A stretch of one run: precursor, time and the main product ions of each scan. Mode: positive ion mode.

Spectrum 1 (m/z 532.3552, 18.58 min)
strong (>30%): 487.3547 391.3470
medium (5-30%): 514.3913 486.6822 431.2131 390.3502 389.3281
weak (<5%): 488.2401 473.4129 469.3470

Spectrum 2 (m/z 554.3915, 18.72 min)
strong (>30%): 537.4234 536.3734 509.5689 496.3996 495.4030 491.3922
medium (5-30%): 511.3814 473.4528 413.3813 327.2952

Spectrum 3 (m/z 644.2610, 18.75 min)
strong (>30%): 626.3059
medium (5-30%): 627.3041 600.4980 598.5437 581.4218 505.3327 504.3685 225.9506
weak (<5%): 608.3359 585.4578

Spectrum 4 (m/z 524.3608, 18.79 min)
strong (>30%): 506.3606 505.3968
medium (5-30%): 185.0137 183.9993
weak (<5%): 504.5452 186.0136

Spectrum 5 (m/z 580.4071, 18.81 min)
strong (>30%): 562.4067 535.4091 522.3573 184.0122
medium (5-30%): 521.3432 520.3857 517.3482 482.4435 439.4283 258.2860

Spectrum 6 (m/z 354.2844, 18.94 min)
strong (>30%): 337.2239 175.0024 103.0577
medium (5-30%): 336.3186 313.1830 309.2024 267.0488
weak (<5%): 318.2407 294.2320

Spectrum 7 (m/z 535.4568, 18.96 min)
strong (>30%): 389.3449
medium (5-30%): 519.2161 517.4076 503.2089 460.4565 391.3402 256.1840 199.1163 185.0898
weak (<5%): 518.4989

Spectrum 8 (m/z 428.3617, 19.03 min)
strong (>30%): 383.2664 369.2703 368.2817 340.9827 318.9130 270.1761
medium (5-30%): 365.2799 298.1766 269.1575 266.3278

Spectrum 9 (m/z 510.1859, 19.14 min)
strong (>30%): 465.1334 447.1393 373.1260
medium (5-30%): 492.3827 464.2993 299.0920 225.0656 223.0504 184.0532 149.0061

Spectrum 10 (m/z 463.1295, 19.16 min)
strong (>30%): 446.2162 445.2814
medium (5-30%): 444.4525 420.3303 419.2662 407.2141 403.2505 308.2766
weak (<5%): 333.2693 297.3318

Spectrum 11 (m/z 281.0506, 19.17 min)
strong (>30%): 263.1504
medium (5-30%): 264.1927 245.2596 221.0817 109.0928
weak (<5%): 265.0175 246.2468 224.2611 163.0936 137.1528

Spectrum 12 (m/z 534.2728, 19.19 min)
strong (>30%): 433.1477
medium (5-30%): 489.0764 478.1850
weak (<5%): 434.0634

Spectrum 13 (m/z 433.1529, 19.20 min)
strong (>30%): 377.0628 335.1555 320.9745 279.0822
medium (5-30%): 322.9152 271.1846 244.9688 222.9871 215.0905
weak (<5%): 377.7764

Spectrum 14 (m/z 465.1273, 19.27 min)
strong (>30%): 447.3541 259.0198
medium (5-30%): 448.1849 446.3896 420.4206 409.1525 407.2505 405.2753 213.1111 113.0831

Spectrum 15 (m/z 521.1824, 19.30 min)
strong (>30%): 184.0729 104.1069
medium (5-30%): 506.0188 503.3295 185.0759 105.1103
weak (<5%): 509.1851 461.2550 456.9233 335.9444

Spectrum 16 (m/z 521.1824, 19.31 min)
strong (>30%): 503.3279 502.3656 184.0426
medium (5-30%): 512.8605 505.1396 477.4451 476.4062 475.2549 461.2294 457.0407

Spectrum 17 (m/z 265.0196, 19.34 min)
strong (>30%): 247.2555
medium (5-30%): 229.2808 219.1181 207.1735 195.1268 149.0665 137.1411
weak (<5%): 220.1861 205.1503 109.1437

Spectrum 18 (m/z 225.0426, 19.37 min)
strong (>30%): 211.0075 209.0283 105.0336
medium (5-30%): 211.0480 207.1748 207.1502 207.1357 198.8028 197.0971 145.8967

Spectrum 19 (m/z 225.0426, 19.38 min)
strong (>30%): 209.0127 207.1124
medium (5-30%): 189.1859 182.9342 179.1202 165.1506
weak (<5%): 197.1556 161.1587 151.1222 149.1036

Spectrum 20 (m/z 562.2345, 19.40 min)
strong (>30%): 544.2718 517.3006 503.3307 502.2670 499.3112
medium (5-30%): 506.2361 504.3019 463.1681 421.2763 390.2731

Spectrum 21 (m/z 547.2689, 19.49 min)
strong (>30%): 530.4066 529.4402 528.6503 491.2342
medium (5-30%): 505.2059 488.2859 487.2133 484.3754 362.1966 184.1083

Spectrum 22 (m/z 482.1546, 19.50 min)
strong (>30%): 465.3916 464.3019
medium (5-30%): 437.3124 419.3060 341.2872 340.3664 339.3563 104.1447
weak (<5%): 421.3083 283.2160

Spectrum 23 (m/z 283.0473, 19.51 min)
strong (>30%): 265.2096
medium (5-30%): 267.0407 264.2547 252.3012 247.2015 242.0620 237.1613
weak (<5%): 227.1551 219.2427 137.1200

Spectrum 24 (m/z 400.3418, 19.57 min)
strong (>30%): 400.3379 341.2444
medium (5-30%): 355.3140 342.2573 337.3147 300.1176 299.1256 283.3162 239.2694 85.0689

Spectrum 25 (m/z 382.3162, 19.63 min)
strong (>30%): 175.1029 103.0404
medium (5-30%): 365.3675 364.3324 337.1200
weak (<5%): 347.3106 346.3411 322.1944 319.2798 87.0901

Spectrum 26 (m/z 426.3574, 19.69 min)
strong (>30%): 367.3026
medium (5-30%): 381.3486 311.2407 297.2130 283.2087 269.1722 265.2797 255.1402 247.2543 241.1258

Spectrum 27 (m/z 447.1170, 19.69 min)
strong (>30%): 361.0255 343.0152 149.0447
medium (5-30%): 431.0904 360.0290 359.0286 342.0178 341.0163 326.9817 151.0414

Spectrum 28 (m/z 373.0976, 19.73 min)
strong (>30%): 357.0673 287.0064 283.2630
medium (5-30%): 286.0091 285.0096 284.2664 268.9951
weak (<5%): 301.0585 283.0489 196.0387

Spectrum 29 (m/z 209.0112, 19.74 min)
strong (>30%): 192.9799 191.1435 191.1135 167.1054 163.1117 149.1313 135.0802 121.1009 113.0954 107.0853

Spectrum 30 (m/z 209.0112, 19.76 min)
strong (>30%): 193.0378 191.1043
medium (5-30%): 173.1945 167.1314 165.1833 163.1901 151.1349 149.0917 136.0782 135.0417

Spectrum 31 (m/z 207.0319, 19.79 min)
strong (>30%): 207.0319 125.0710
weak (<5%): 196.9752 192.9793 190.9999 189.1628 189.1272 164.9299 163.0540 147.1169

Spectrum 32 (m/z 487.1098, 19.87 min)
strong (>30%): 281.0064 235.0338
medium (5-30%): 469.4156 442.4120 441.4580 431.2856 217.0612
weak (<5%): 471.1299 424.3004 375.2252

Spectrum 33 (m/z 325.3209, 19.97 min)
strong (>30%): 309.9605

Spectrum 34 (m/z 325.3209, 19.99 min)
strong (>30%): 307.2181 280.2870
medium (5-30%): 308.2847 293.2102 289.3355 279.2170 267.1950 265.2733 179.2229 109.0367

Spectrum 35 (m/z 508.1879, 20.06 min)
strong (>30%): 462.9632 445.1039 371.0881
medium (5-30%): 297.0635 223.0290 166.9653 148.9619
weak (<5%): 460.9972

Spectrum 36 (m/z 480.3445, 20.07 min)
strong (>30%): 462.3090 339.2701
medium (5-30%): 435.3097 417.2783 272.9879 240.0356 180.9124 104.0447
weak (<5%): 419.2908 184.0685

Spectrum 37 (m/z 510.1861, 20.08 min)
strong (>30%): 492.3195 465.1074
medium (5-30%): 464.4709 447.1247 373.0451 183.9748
weak (<5%): 493.1891 299.0375 104.1346

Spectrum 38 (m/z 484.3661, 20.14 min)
strong (>30%): 439.2682 105.0688 104.0490
medium (5-30%): 467.3320 466.3846 423.2930 421.3601 403.2585 106.0308
weak (<5%): 425.2870

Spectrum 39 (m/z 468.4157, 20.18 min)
strong (>30%): 450.3162 437.4255 436.4257
medium (5-30%): 451.4360 423.3343 405.3385 327.3145 322.3308 155.1310
weak (<5%): 172.1751

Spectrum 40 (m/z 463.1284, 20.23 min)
strong (>30%): 257.0334 193.0619
medium (5-30%): 419.2448 243.0182 211.0723 179.0463 177.0671 163.0516 161.0360
weak (<5%): 165.0670

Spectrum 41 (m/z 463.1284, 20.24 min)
strong (>30%): 446.1449 257.0018
medium (5-30%): 445.3759 444.3493 420.2964 419.3863 418.1119 407.1841 401.2782 257.7090

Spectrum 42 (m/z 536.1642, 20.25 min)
strong (>30%): 344.9760 299.0616 281.0510 184.0730 149.0448
medium (5-30%): 415.0364 359.0277 221.0840 173.0806 167.0552

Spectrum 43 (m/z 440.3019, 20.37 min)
strong (>30%): 422.2924 286.3008 268.2905 267.2873 266.2836
medium (5-30%): 440.3037 366.2661 285.2978 284.2942

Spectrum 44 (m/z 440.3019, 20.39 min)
strong (>30%): 422.3072 421.3485
medium (5-30%): 422.9881 286.3249 285.2953 284.3111
weak (<5%): 397.3241 267.2997

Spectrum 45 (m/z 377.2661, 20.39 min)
strong (>30%): 377.2661
medium (5-30%): 321.0286 147.0204
weak (<5%): 351.2354 317.3432 241.0621 175.0165 165.0310 133.0862 103.0726

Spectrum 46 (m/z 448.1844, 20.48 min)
strong (>30%): 403.9413 372.1350
medium (5-30%): 431.1535 371.0853 361.1582
weak (<5%): 405.1609 393.1576 171.1641

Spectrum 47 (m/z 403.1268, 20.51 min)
strong (>30%): 283.2629
medium (5-30%): 367.2641 343.1942 297.1851 284.2660 202.2166
weak (<5%): 333.1621 327.2178 291.0784 255.1206

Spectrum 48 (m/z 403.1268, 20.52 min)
strong (>30%): 385.3278 343.2108 283.2149
medium (5-30%): 367.2283 358.3764 357.3364 340.1802 329.1383 284.2076 202.2054

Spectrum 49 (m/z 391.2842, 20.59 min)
strong (>30%): 279.1252 148.9568 113.0927
medium (5-30%): 373.2759 261.1790 166.9429
weak (<5%): 346.2127 280.0051 260.2977

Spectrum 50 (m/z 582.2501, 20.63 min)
strong (>30%): 433.1535 377.0913
medium (5-30%): 321.0285 244.9972
weak (<5%): 421.2094 253.9254 210.8833 184.0732 167.9795 147.0203

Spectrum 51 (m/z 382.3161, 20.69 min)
strong (>30%): 364.2248 337.2207 175.0309 103.0411
medium (5-30%): 365.3270 347.2882 319.2385
weak (<5%): 346.3011 322.2578 300.2446

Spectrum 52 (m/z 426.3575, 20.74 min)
strong (>30%): 381.3231 367.2994 265.2262
medium (5-30%): 409.2816 408.2881 311.2703 297.1935 283.1967 269.2495 247.2411

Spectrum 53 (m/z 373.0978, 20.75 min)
strong (>30%): 357.0677 287.0065 283.2632
medium (5-30%): 286.0099 285.0095 284.2664 268.9958
weak (<5%): 301.0570 266.9985

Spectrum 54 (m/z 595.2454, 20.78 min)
strong (>30%): 577.4453 537.4255 535.3350 497.3846 184.2152
medium (5-30%): 578.3955 576.6931 559.3632 550.5304 536.3815

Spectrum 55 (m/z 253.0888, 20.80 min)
strong (>30%): 235.1593 211.0570
medium (5-30%): 236.1170 217.1795 210.1882 207.2342 197.1821 195.0616 193.0973 175.1194

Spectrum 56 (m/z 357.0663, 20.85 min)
strong (>30%): 357.0672 287.0064
medium (5-30%): 286.0092 285.0093 268.9954
weak (<5%): 341.0362 296.2957 270.9749 267.9990 266.9992

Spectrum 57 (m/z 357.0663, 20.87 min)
strong (>30%): 268.9409 245.0625
medium (5-30%): 357.0661 341.0583 339.2997 296.3291 267.9526 266.9389 133.0090 114.9937

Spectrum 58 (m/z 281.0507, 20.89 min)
strong (>30%): 263.1404
medium (5-30%): 264.2163 246.2539 245.1413 235.2266 221.0833 207.1193 205.2589
weak (<5%): 239.1059 111.1323

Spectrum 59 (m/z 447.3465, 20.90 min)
strong (>30%): 431.0484 307.1505 289.0266 141.1300
medium (5-30%): 430.3807 429.2651 402.4866 387.1415 293.2409 99.1318

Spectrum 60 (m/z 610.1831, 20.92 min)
strong (>30%): 355.0694 285.0094 221.0839
medium (5-30%): 418.9943 415.0359 400.9840 299.0615 281.0510 239.0946 149.0448

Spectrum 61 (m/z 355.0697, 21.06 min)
strong (>30%): 286.0092 285.0092
medium (5-30%): 267.9986 266.9990
weak (<5%): 340.0390 269.9777 104.0783 103.0753

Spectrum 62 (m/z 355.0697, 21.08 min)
strong (>30%): 338.2580 311.1904 268.0352 267.1241 264.2054
medium (5-30%): 339.2592 296.2046 293.1803 268.9725 246.2168

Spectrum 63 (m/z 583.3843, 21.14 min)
strong (>30%): 220.1448 219.1314
medium (5-30%): 567.4756
weak (<5%): 566.4202 521.4497 511.3433 510.6081 455.2286 371.3066 203.0977

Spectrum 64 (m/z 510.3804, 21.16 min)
strong (>30%): 492.3543
medium (5-30%): 465.2761 449.2416 447.2594 183.9705 105.0545 104.0667
weak (<5%): 493.3837 450.3321 448.1879

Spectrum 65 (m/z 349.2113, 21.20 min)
strong (>30%): 331.2729
medium (5-30%): 332.3123 313.3238 291.2902 251.0686 247.0996 233.2411 195.1873 148.9968 99.0789

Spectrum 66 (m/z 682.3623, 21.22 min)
strong (>30%): 637.3045 581.2420
medium (5-30%): 525.1791
weak (<5%): 393.0862

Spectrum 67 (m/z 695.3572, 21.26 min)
strong (>30%): 677.7581 676.6935 659.4775 636.6535 610.4580 552.6772 510.5224
medium (5-30%): 637.4543 635.5341 184.0099

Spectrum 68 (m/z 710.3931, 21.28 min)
strong (>30%): 692.7302 665.4498 652.4937 647.4688 637.4523
medium (5-30%): 693.5929 691.7844 669.4111 628.6274 492.1526

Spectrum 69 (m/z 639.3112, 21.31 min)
strong (>30%): 583.2480 527.1848
medium (5-30%): 639.3101 582.2449 526.1830 395.0908 394.0894
weak (<5%): 471.1249 393.0860 337.0230

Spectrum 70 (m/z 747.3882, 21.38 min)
strong (>30%): 729.5503 688.6147 662.4613 649.6659
medium (5-30%): 730.5627 728.8954 718.5497 626.8966 562.5812 559.5779

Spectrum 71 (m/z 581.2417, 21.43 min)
strong (>30%): 581.2429 525.1799
medium (5-30%): 526.1839 469.1178 393.0869 337.0242
weak (<5%): 394.0903 295.1097 239.0471 147.1170

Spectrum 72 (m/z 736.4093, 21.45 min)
strong (>30%): 718.9890
medium (5-30%): 637.3030 551.6137 184.9010 183.9556
weak (<5%): 720.0559 691.5354 676.5829 620.8934 595.4889

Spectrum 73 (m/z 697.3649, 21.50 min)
strong (>30%): 637.3529
medium (5-30%): 680.5536 679.5770 639.4895 599.5009
weak (<5%): 661.3423 652.4631 638.3383 509.5740 325.2687

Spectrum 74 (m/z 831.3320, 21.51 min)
strong (>30%): 195.0357 184.0732 116.9678
medium (5-30%): 689.4340 659.2856 581.2275 525.1518 469.0999 413.0375 214.9666

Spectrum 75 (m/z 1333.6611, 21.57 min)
strong (>30%): 1316.3134 1315.2738 1275.7506 1246.5844 1052.1659 961.5789 697.3918
medium (5-30%): 1289.3556 1002.4004 353.2148

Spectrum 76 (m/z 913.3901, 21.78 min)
strong (>30%): 896.4995 895.6858 850.3217 825.4956
medium (5-30%): 891.8167 869.4111 855.5807 828.4434 769.4650 475.4693

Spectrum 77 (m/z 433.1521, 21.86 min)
strong (>30%): 377.0963 335.1848 322.9907 320.9560
medium (5-30%): 415.3921 388.3206 375.3036 279.1118 271.2577 215.1937

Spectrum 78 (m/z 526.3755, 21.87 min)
strong (>30%): 470.1200 185.0767 184.0731
medium (5-30%): 469.1169 414.0576 283.2629 240.0499 239.0465 199.1326 186.0774

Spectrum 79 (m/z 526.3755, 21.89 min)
strong (>30%): 508.3433 470.0885 183.9891
medium (5-30%): 509.3437 481.3789 471.0912 469.0832 283.2122 185.9769 184.9850

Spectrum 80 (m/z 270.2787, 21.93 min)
strong (>30%): 158.0838
medium (5-30%): 270.2813 253.1123 252.2284 234.2719
weak (<5%): 235.2471 226.0595 210.1402 194.0827

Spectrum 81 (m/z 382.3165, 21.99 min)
strong (>30%): 364.2438 337.1872 175.0252 103.0388
medium (5-30%): 365.2910 338.1462 322.3030 290.1705 289.2588 272.1959

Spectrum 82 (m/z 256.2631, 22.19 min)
strong (>30%): 239.0912 238.1405
medium (5-30%): 220.2784 214.1656 200.1566 196.0907 193.9454 171.1825 154.0916 88.0967

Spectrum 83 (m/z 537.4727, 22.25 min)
strong (>30%): 520.0210 391.3503
medium (5-30%): 521.1331 504.0876 462.5305 393.3316 281.9684 280.9783 256.1021 185.0392

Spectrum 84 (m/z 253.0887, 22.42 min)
strong (>30%): 235.1577 210.9515 195.0329
medium (5-30%): 236.2420 217.1529 207.1973 197.1429 193.0338 141.1596
weak (<5%): 175.0699

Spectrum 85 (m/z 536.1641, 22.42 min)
strong (>30%): 415.0367 299.0618 281.0512 149.0449 104.1070
medium (5-30%): 359.0286 344.9762 341.0179 221.0841 184.0732

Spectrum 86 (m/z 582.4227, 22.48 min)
strong (>30%): 526.2358 524.4575
medium (5-30%): 565.4528 564.5284 537.4589 527.3196 525.2379 523.4004 519.5350 501.5273

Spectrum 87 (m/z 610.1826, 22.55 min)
strong (>30%): 355.0693 299.0615 285.0093 281.0509 221.0838 184.0729 149.0447
medium (5-30%): 400.9844 266.9990 239.0942

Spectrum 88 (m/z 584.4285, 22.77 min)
strong (>30%): 584.4310 567.4987 566.4764 539.4551 526.4229 521.4082
medium (5-30%): 528.3512 525.3991 503.3738 481.1823

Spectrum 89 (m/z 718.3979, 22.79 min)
strong (>30%): 700.5529 524.3745 184.0304
medium (5-30%): 701.4323 682.5154 673.5010 620.6327 577.2161 575.5841 533.4359

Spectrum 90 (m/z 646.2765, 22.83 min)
strong (>30%): 628.3609 506.4141 505.4044 225.9496
medium (5-30%): 629.4348 602.4900 583.3207 507.4081 305.9262 183.9962

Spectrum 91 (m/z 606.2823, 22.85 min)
strong (>30%): 588.2875 321.9858
medium (5-30%): 589.2841 546.4867 516.2759 265.2194
weak (<5%): 548.4712 465.3858 293.7968 250.0044

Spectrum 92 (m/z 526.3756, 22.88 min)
strong (>30%): 508.3675
medium (5-30%): 507.4025 185.0219 184.0136
weak (<5%): 509.0695 506.4350 186.0190

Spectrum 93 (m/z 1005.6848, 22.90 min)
strong (>30%): 987.7114 524.4387 482.2051
medium (5-30%): 994.1426 944.9635 902.4595 829.4692 808.0697 627.3990 585.3946

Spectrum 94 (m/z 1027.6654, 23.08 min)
strong (>30%): 546.4581
medium (5-30%): 966.6028
weak (<5%): 1009.7072 969.1609 744.0480 487.4836

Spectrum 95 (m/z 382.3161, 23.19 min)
strong (>30%): 382.3104 103.0753
medium (5-30%): 109.1004
weak (<5%): 364.3253 287.1094 280.3233 210.1468 173.8020 119.0708 116.8663

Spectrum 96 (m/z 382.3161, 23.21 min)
strong (>30%): 364.3570 337.2537 175.1725 103.0682
medium (5-30%): 365.3830 346.2655 323.3894
weak (<5%): 347.3737 340.3771 338.3699

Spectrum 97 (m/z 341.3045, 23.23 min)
strong (>30%): 323.2472 299.0971 285.2490 281.1489 267.1863 265.3084 123.1515 109.0908 97.0979 81.0799

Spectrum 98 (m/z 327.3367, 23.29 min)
strong (>30%): 98.9842
medium (5-30%): 233.0362 174.9918 153.0697
weak (<5%): 251.0471

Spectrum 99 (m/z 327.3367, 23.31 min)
strong (>30%): 250.9841
medium (5-30%): 310.2925 309.2109 285.1942 267.1584 253.1478 174.9683
weak (<5%): 299.2912 295.2475 252.0392

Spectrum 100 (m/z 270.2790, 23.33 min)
strong (>30%): 253.1942 252.1771 158.1539
medium (5-30%): 261.0182 225.1104 210.1232 207.0317 184.0457
weak (<5%): 228.1169 226.1578

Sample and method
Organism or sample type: Mus musculus
Acquired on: LTQ Orbitrap Velos Pro
Time: 7 days
Method: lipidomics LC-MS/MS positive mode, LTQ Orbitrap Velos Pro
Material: lung
Title: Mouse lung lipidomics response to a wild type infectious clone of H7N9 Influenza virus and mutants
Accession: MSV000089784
